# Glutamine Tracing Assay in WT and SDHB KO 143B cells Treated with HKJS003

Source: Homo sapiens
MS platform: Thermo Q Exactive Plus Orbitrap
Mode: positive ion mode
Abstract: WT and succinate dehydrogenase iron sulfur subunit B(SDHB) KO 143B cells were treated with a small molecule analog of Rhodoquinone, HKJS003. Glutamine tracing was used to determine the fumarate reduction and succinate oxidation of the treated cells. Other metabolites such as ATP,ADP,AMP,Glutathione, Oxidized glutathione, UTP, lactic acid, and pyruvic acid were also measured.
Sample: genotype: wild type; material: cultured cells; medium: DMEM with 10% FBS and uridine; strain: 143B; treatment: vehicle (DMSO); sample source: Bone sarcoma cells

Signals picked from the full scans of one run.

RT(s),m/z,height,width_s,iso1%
10,74.097,9.7e6,14,-
15,74.097,8.7e6,7,-
25,154.990,9.5e5,6,-
26,88.076,3.4e6,12,-
29,74.097,1.0e7,19,-
33,104.107,2.0e6,9,6
38,104.107,2.2e6,10,-
52,74.097,9.6e6,7,-
67,88.076,3.3e6,16,-
68,74.097,9.0e6,6,-
72,74.097,9.7e6,9,-
75,157.170,2.1e6,62,11
88,74.097,9.6e6,9,-
93,83.061,6.2e5,139,6
99,136.062,1.4e6,84,-
106,74.097,9.8e6,20,-
110,74.097,9.9e6,36,-
110,104.107,1.7e6,6,-
113,339.289,8.6e5,7,22
114,520.355,7.5e5,7,32
117,708.512,8.0e5,9,46
117,663.454,7.7e5,10,45
119,391.284,5.8e6,10,25
119,436.342,3.3e6,11,29
119,149.024,2.2e6,10,10
119,680.481,5.4e5,10,45
119,766.538,4.5e5,10,41
120,744.554,6.5e5,16,55
122,808.585,2.8e6,13,52
122,782.570,2.0e6,14,56
122,810.600,1.7e6,13,49
122,768.589,1.4e6,14,50
122,806.570,1.4e6,13,56
122,832.585,1.2e6,13,49
122,770.605,9.6e5,17,46
122,794.605,9.4e5,16,49
122,812.615,7.5e5,16,38
122,836.615,4.3e5,14,53
123,732.554,1.5e7,14,42
123,786.601,1.4e7,17,50
123,758.570,1.2e7,14,48
123,393.286,4.2e6,10,22
123,784.585,4.1e6,14,48
123,704.523,2.5e6,13,39
123,730.539,2.3e6,13,50
123,376.259,2.2e6,10,23
123,744.591,2.1e6,17,50
123,706.538,2.0e6,14,45
123,772.621,1.3e6,22,51
123,756.554,1.1e6,13,53
123,834.600,8.8e5,13,55
123,421.317,8.0e5,10,27
123,81.395,7.6e5,13,-
123,780.554,7.2e5,13,50
123,87.400,6.7e5,16,-
123,792.590,6.6e5,13,56
123,84.285,6.1e5,13,-
123,716.559,5.6e5,16,46
123,718.539,5.5e5,14,45
123,774.598,4.4e5,19,-
125,760.585,1.7e7,19,45
125,718.575,4.2e6,16,46
125,746.570,1.2e6,17,46
125,772.585,1.1e6,14,43
125,84.509,8.5e5,17,-
125,678.507,6.6e5,13,41
125,692.559,5.7e5,17,45
125,184.074,5.6e5,22,-
125,796.620,5.0e5,19,53
126,746.606,4.9e6,22,45
126,354.091,5.6e5,10,16
126,814.632,5.2e5,23,53
127,431.095,1.1e6,10,31
129,701.560,7.9e5,13,39
130,774.636,6.9e5,27,40
130,675.544,4.7e5,13,45
132,703.575,3.4e6,16,41
133,331.205,5.6e5,9,-
133,269.165,4.9e5,11,26
135,221.154,6.3e5,10,11
136,380.164,2.1e7,9,19
136,160.043,1.7e7,9,7
136,335.106,1.7e7,9,17
136,176.071,9.5e6,9,10
136,522.356,3.4e6,10,29
136,524.372,1.8e6,10,28
136,114.038,1.6e6,9,-
136,357.088,8.2e5,9,22
136,510.392,7.7e5,10,32
136,434.339,6.4e5,9,21
136,508.377,6.4e5,11,34
136,352.132,5.0e5,9,-
136,400.342,4.4e5,10,24
137,496.340,4.4e6,10,28
139,494.324,5.5e5,10,23
140,273.091,4.6e6,13,18
140,482.361,2.1e6,10,26
142,300.290,2.0e6,13,18
142,309.127,1.8e6,9,19
142,282.279,8.7e5,13,20
143,226.180,4.4e5,9,-
145,343.296,1.3e6,9,22
152,239.149,1.0e6,6,-
155,195.123,5.7e5,22,-
156,74.097,9.9e6,6,-
156,88.076,3.5e6,66,-
161,74.097,1.0e7,12,-
165,160.076,9.8e6,13,0
165,161.079,1.1e6,13,4
165,246.076,6.2e5,27,17
168,171.149,4.9e6,164,-
175,74.097,1.1e7,13,-
175,104.107,1.9e6,6,-
175,90.092,8.2e5,149,-
184,298.097,2.6e6,19,10
187,74.097,1.0e7,27,-
187,104.107,2.5e6,4,7
187,136.062,1.5e6,85,-
187,86.097,6.7e5,12,-
187,181.108,5.1e5,17,9
189,174.055,9.7e5,23,12
194,279.091,6.2e5,20,12
195,104.107,1.2e6,6,-
197,79.022,1.4e6,17,4
200,123.056,1.1e7,13,7
204,88.076,3.7e6,25,-
205,167.093,1.2e7,14,7
205,74.097,1.0e7,7,-
207,178.123,1.3e7,65,12
207,104.107,2.7e6,10,6
210,263.096,7.2e5,17,14
210,456.126,6.5e5,49,-
214,74.097,1.0e7,10,-
214,90.092,7.9e5,29,-
217,246.170,8.3e5,25,-
221,139.050,7.5e5,19,-
223,121.040,1.2e6,17,8
224,90.092,7.9e5,7,-
228,104.107,6.4e6,6,5
228,86.097,1.8e6,6,-
230,74.097,1.0e7,22,-
231,271.075,2.0e6,22,13
231,134.060,8.9e5,9,10
233,170.081,3.9e7,14,9
233,152.071,5.4e6,14,8
239,168.066,9.0e5,14,8
239,150.055,8.3e5,14,8
244,232.155,3.4e6,23,13
247,74.097,9.5e6,13,-
254,335.106,5.6e5,30,-
257,268.104,7.8e5,17,9
262,74.097,1.0e7,16,-
262,222.116,1.5e6,20,12
266,104.107,1.8e6,7,-
269,184.097,4.5e5,23,-
270,220.118,3.6e7,22,10
270,202.108,1.3e6,20,9
272,242.100,3.9e6,23,11
273,74.097,9.1e6,6,-
273,170.081,1.6e6,17,9
275,136.062,2.2e6,27,-
276,353.117,8.0e5,30,19
276,152.071,4.4e5,17,-
279,198.088,2.5e6,22,9
279,120.081,8.7e5,4,-
279,90.092,8.0e5,53,-
280,88.076,3.7e6,23,-
280,104.107,2.7e6,4,-
280,86.097,7.9e5,6,-
282,136.048,9.8e5,7,-
283,114.067,3.7e7,7,5
285,120.081,1.0e7,6,-
285,115.064,4.7e5,14,-
286,136.062,1.4e6,34,-
286,136.048,1.1e6,6,-
286,227.125,8.7e5,10,-
288,113.108,9.7e5,19,-
288,90.092,8.9e5,13,-
289,74.097,1.1e7,21,-
289,237.087,5.8e5,16,13
290,218.139,3.1e6,19,11
290,104.107,1.4e6,11,-
290,86.061,6.8e5,21,-
292,149.060,9.8e5,14,11
292,107.050,5.9e5,14,-
292,91.055,4.7e5,16,-
292,114.092,4.6e5,17,-
293,166.086,9.0e7,13,11
293,120.081,6.7e7,13,0
293,121.084,5.8e6,13,4
293,103.055,4.1e6,13,9
293,144.081,2.3e6,13,10
293,118.066,2.0e6,13,9
293,190.086,8.7e5,13,12
293,131.049,7.2e5,13,10
293,207.113,5.3e5,13,-
295,74.097,1.1e7,6,-
295,250.051,6.6e5,19,-
295,167.084,4.8e5,13,-
296,234.077,2.8e6,17,8
296,210.050,6.6e5,21,15
298,139.098,6.3e5,6,-
298,158.118,5.6e5,17,-
298,241.155,4.6e5,22,14
300,88.076,4.1e6,26,-
302,141.066,5.6e5,20,9
303,74.097,1.1e7,7,-
305,139.098,1.2e6,13,7
305,144.982,5.5e5,266,-
308,113.048,7.2e5,7,-
309,220.118,8.0e5,6,-
312,113.108,9.7e5,17,-
316,86.097,5.5e6,6,-
316,112.051,1.7e6,17,-
316,113.048,1.3e6,11,4
318,88.076,4.2e6,20,-
318,136.062,1.3e6,6,-
318,104.071,7.0e5,81,-
318,114.092,5.2e5,29,-
318,262.165,5.1e5,17,15
321,209.092,2.8e6,13,11
321,228.098,6.4e5,16,14
322,87.094,3.4e6,7,-
322,192.066,9.2e5,14,12
322,104.071,7.5e5,13,-
322,94.066,4.8e5,14,-
323,133.105,4.3e6,16,-
323,173.129,6.2e5,14,-
325,86.097,2.2e7,17,6
325,74.097,1.2e7,13,-
325,132.106,5.4e5,13,-
326,221.092,6.1e5,16,11
326,101.108,4.7e5,17,-
328,124.087,6.7e5,21,-
328,95.061,4.8e5,17,-
329,113.108,1.2e6,14,-
332,89.055,9.3e5,9,-
333,168.090,3.1e6,16,-
333,190.075,8.6e5,17,-
333,208.085,5.0e5,19,-
335,226.109,9.3e6,19,4
335,136.064,1.8e6,16,-
335,264.064,6.2e5,20,-
335,101.108,5.7e5,40,-
336,74.097,1.3e7,14,-
336,248.090,4.6e6,19,4
336,104.107,1.1e6,11,-
336,141.066,5.5e5,7,-
338,87.094,4.7e6,16,-
338,90.092,1.0e6,57,-
339,204.123,2.4e7,16,10
341,74.097,1.2e7,7,6
341,130.087,5.3e5,16,-
341,132.097,4.5e5,21,-
342,141.066,8.8e5,13,-
342,137.046,5.0e5,16,-
343,132.102,6.4e7,16,7
343,86.097,3.5e7,16,6
343,133.099,1.3e7,14,7
343,87.094,7.0e6,10,5
343,104.053,2.2e6,6,-
343,87.100,2.0e6,11,4
343,104.071,7.8e5,32,-
343,291.070,4.9e5,13,-
345,118.082,4.7e5,9,-
346,75.100,7.7e5,14,-
348,88.076,4.4e6,21,-
348,139.018,7.1e5,6,-
348,156.991,6.8e5,7,-
349,118.087,8.9e7,14,0
349,150.059,3.2e7,13,0
349,133.032,1.2e7,13,6
349,119.090,4.8e6,14,2
349,104.053,3.4e6,13,5
349,151.062,1.8e6,13,9
349,151.055,7.1e5,14,-
349,102.055,7.0e5,13,-
349,95.061,4.5e5,49,11
351,146.060,4.9e5,14,-
352,205.097,9.0e6,14,10
352,72.081,5.0e5,16,-
352,194.022,4.8e5,16,-
353,188.071,1.1e7,14,12
353,218.080,6.9e5,14,-
353,250.051,5.4e5,39,-
356,196.098,1.5e6,16,-
358,74.097,1.5e7,10,-
361,113.108,1.9e6,29,-
361,111.092,1.1e6,37,-
363,139.050,4.4e6,16,7
365,111.092,1.1e6,6,-
369,104.107,7.7e5,7,-
371,112.051,1.1e6,16,5
371,282.120,7.6e5,14,11
371,266.075,4.5e5,16,10
372,74.097,1.6e7,14,6
372,111.092,1.1e6,6,-
372,86.097,1.1e6,57,-
372,244.093,4.5e5,16,-
375,128.954,6.8e5,26,-
376,136.062,1.1e6,16,-
378,74.097,1.7e7,24,5
379,88.076,4.7e6,14,-
381,104.107,1.5e6,7,6
382,72.081,3.5e6,6,8
385,104.071,1.2e6,26,5
385,111.092,1.2e6,14,-
387,203.139,9.3e5,14,9
389,119.084,2.7e6,7,-
391,73.078,1.3e6,12,-
391,130.087,6.6e5,14,-
391,159.113,4.5e5,14,-
392,118.087,4.5e7,14,6
392,72.081,1.6e7,14,5
392,113.108,3.0e6,40,-
392,162.050,7.5e5,14,-
392,129.103,5.9e5,17,-
394,119.083,2.9e6,10,-
398,117.074,1.1e6,6,-
399,88.076,4.7e6,20,-
399,131.163,1.4e6,10,-
399,111.092,1.4e6,13,-
399,74.079,1.4e6,6,-
399,90.092,1.3e6,16,5
399,75.076,1.1e6,6,-
399,118.078,7.4e5,6,-
399,119.075,5.5e5,6,-
401,70.066,2.1e6,9,-
401,104.107,1.5e6,6,-
401,136.076,1.1e6,6,-
404,119.081,9.7e6,11,-
404,118.071,2.4e6,6,-
404,121.081,1.4e6,9,-
404,73.070,7.1e5,7,-
405,71.063,1.1e6,7,-
405,136.062,1.1e6,11,-
407,120.084,2.2e6,9,-
408,70.066,5.9e6,7,11
408,75.076,5.0e6,14,-
408,83.061,6.7e5,14,-
409,116.071,1.2e8,14,7
409,121.088,5.2e7,14,0
409,122.085,5.1e7,11,-
409,74.097,1.8e7,16,-
409,117.068,1.6e7,14,17
409,119.081,1.0e7,10,-
409,120.078,1.0e7,6,3
409,74.079,4.8e6,13,-
409,111.092,1.5e6,9,-
409,71.063,1.3e6,7,-
409,250.051,1.1e6,21,9
409,157.097,7.2e5,14,12
409,194.118,6.6e5,164,-
409,157.170,5.1e5,68,19
409,95.061,4.4e5,56,-
412,182.081,2.1e7,17,10
412,120.078,8.9e6,11,-
412,136.076,5.9e6,17,8
412,165.055,5.4e6,16,11
412,170.093,3.9e6,17,9
412,123.044,2.3e6,14,8
412,119.049,1.1e6,16,9
412,147.044,1.1e6,11,12
412,91.055,8.4e5,11,-
412,189.123,5.7e5,13,-
414,74.097,1.7e7,11,-
414,234.077,2.3e6,37,9
415,226.045,1.2e6,19,-
415,128.071,7.5e5,6,-
417,70.066,2.6e6,6,-
417,120.084,8.6e5,6,-
418,72.081,1.0e6,19,-
419,75.100,9.2e5,7,-
421,122.081,6.5e5,12,-
422,128.071,1.4e6,12,6
422,123.041,9.3e5,93,5
424,111.092,1.5e6,7,-
424,136.062,1.2e6,20,-
424,164.067,4.9e5,92,-
425,74.097,1.8e7,10,-
425,96.081,6.3e5,73,-
427,128.954,6.6e5,12,-
430,171.149,5.7e6,182,-
432,162.113,2.6e7,13,7
434,139.123,2.0e6,83,-
435,74.097,2.0e7,22,-
435,146.118,9.0e6,12,7
435,88.076,5.2e6,22,-
435,111.092,1.6e6,36,-
435,160.133,8.9e5,12,9
435,173.092,5.0e5,13,11
435,203.053,4.3e5,16,8
437,144.102,5.9e5,14,7
438,136.062,1.1e6,50,-
438,175.108,1.1e6,12,8
438,188.035,6.3e5,12,-
440,166.053,3.6e6,13,6
441,149.027,4.3e5,13,-
443,75.101,7.7e5,10,-
444,104.071,6.3e5,46,-
